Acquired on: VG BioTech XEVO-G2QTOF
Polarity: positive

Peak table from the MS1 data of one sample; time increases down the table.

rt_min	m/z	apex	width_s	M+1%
5.15	111.523	1.3e2	1	-
5.15	677.280	3.5e2	2	-
5.15	209.154	2.9e2	1	-
5.15	255.209	2.6e2	1	-
5.15	130.008	2.5e2	2	-
5.15	525.371	2.0e2	3	-
5.15	340.112	1.7e2	2	-
5.15	611.232	1.5e2	1	46
5.15	249.160	1.4e2	1	-
5.15	451.252	1.4e2	4	-
5.15	513.184	1.3e2	2	-
5.15	366.143	2.8e2	1	-
5.15	753.309	2.8e2	3	55
5.15	739.326	2.2e2	1	-
5.15	102.012	1.9e2	5	-
5.15	467.246	1.8e2	3	-
5.15	153.130	1.7e2	1	-
5.16	427.323	2.8e2	2	-
5.16	457.301	2.5e2	1	-
5.16	565.197	2.0e2	2	-
5.16	568.231	1.7e2	2	-
5.16	440.282	1.4e2	3	-
5.16	443.280	3.3e2	3	-
5.16	143.040	1.5e2	3	-
5.16	442.294	1.5e2	3	-
5.16	720.326	1.3e2	2	-
5.16	439.286	3.8e2	3	-
5.16	443.272	3.5e2	1	-
5.16	457.295	2.6e2	2	-
5.16	589.376	1.7e2	1	-
5.17	576.304	5.0e2	3	-
5.17	267.172	4.7e2	2	-
5.17	191.143	2.2e2	3	-
5.17	315.138	1.8e2	1	-
5.17	357.115	1.7e2	1	-
5.17	678.282	1.5e2	3	-
5.17	314.131	4.8e2	2	-
5.17	339.108	4.4e2	4	-
5.17	563.248	3.4e2	2	-
5.17	509.176	2.0e2	19	-
5.17	611.239	1.6e2	5	-
5.17	178.055	1.4e2	1	-
5.17	171.990	1.3e2	13	-
5.17	224.165	3.4e2	13	-
5.17	130.966	2.8e2	2	-
5.17	577.299	2.0e2	2	-
5.17	186.954	1.9e2	1	-
5.17	626.310	1.7e2	2	-
5.17	381.138	1.5e2	1	-
5.17	747.336	1.4e2	3	-
5.17	171.102	1.3e2	3	-
5.18	453.265	3.8e2	2	-
5.18	471.272	2.6e2	3	-
5.18	705.361	1.4e2	2	-
5.18	765.362	2.1e2	5	53
5.18	195.140	1.6e2	7	-
5.19	177.056	4.5e2	3	-
5.19	314.142	4.4e2	2	-
5.19	169.977	2.8e2	15	-
5.19	155.107	2.6e2	1	-
5.19	455.278	2.6e2	5	-
5.19	409.275	2.4e2	5	-
5.19	536.252	2.3e2	4	-
5.20	553.236	2.0e2	6	-
5.23	567.220	3.1e2	6	-
5.27	469.255	4.1e2	10	-
5.27	125.056	1.7e2	15	-
5.29	469.260	4.4e2	7	39
5.29	153.091	1.6e2	9	-
5.29	413.183	1.3e2	10	-
5.31	371.661	3.2e2	5	-
5.31	531.206	3.2e2	10	-
5.31	487.269	2.8e2	3	-
5.31	513.198	1.8e2	10	-
5.31	149.929	1.2e2	12	-
5.33	485.256	5.5e2	5	-
5.33	433.240	3.5e2	14	-
5.33	550.217	2.3e2	17	-
5.33	225.146	2.0e2	5	-
5.33	130.010	1.6e2	9	-
5.33	568.216	1.5e2	14	-
5.33	255.171	1.3e2	13	-
5.36	299.167	1.7e2	9	-
5.36	130.047	1.6e2	14	-
5.38	151.075	4.2e2	19	-
5.38	487.278	2.7e2	8	-
5.40	435.245	4.1e2	15	-
5.40	439.284	2.2e2	16	-
5.40	155.105	2.0e2	8	-
5.40	451.234	1.9e2	15	-
5.42	619.259	1.8e2	12	-
5.44	365.135	4.3e2	8	-
5.44	177.053	3.5e2	18	-
5.44	443.319	2.7e2	10	-
5.44	265.167	2.0e2	7	-
5.44	175.148	1.6e2	12	-
5.48	547.256	5.7e2	8	-
5.48	796.376	4.4e2	7	-
5.48	239.180	4.2e2	5	-
5.48	293.191	3.4e2	5	-
